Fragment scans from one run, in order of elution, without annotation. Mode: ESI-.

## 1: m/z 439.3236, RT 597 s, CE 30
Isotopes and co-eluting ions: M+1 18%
145.0300 21
271.7289 6
439.3252 100

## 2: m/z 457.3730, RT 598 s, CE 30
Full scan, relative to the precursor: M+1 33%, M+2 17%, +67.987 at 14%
313.2602 11
331.2675 7
367.3029 9
385.3141 100
457.3722 31

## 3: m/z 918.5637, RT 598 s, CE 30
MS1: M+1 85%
100.9333 100
130.9441 97

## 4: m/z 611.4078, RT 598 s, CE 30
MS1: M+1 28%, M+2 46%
472.4452 100
605.2504 98

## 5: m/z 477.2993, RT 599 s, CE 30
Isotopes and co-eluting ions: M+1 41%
150.4998 13
309.2807 100

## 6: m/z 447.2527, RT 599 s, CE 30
279.2332 100

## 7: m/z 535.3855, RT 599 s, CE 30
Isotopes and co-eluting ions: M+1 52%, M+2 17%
489.3769 100
489.3875 68

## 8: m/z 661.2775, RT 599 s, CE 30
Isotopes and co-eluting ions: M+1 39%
152.9956 93
199.1329 100
255.2342 86
279.2332 54

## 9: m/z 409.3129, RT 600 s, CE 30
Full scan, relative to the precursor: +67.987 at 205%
409.2762 7
409.3123 100

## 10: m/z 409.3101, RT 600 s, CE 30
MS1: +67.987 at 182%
409.3108 100

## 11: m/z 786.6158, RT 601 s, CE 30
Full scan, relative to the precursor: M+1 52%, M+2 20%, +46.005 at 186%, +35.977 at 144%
786.6068 100

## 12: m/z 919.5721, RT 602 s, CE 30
130.9437 100

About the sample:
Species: Ipomoea batatas
Instrument: Shimadzu LCMS-9030
Method: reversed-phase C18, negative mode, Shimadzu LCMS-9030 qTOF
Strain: Blesbok
Extract: 80% methanol
Material: leaves
Sample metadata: chromatography: Reversed phase; Shim pack Velox C18 (100 x 2.1 mm, 2.7 um)
Project: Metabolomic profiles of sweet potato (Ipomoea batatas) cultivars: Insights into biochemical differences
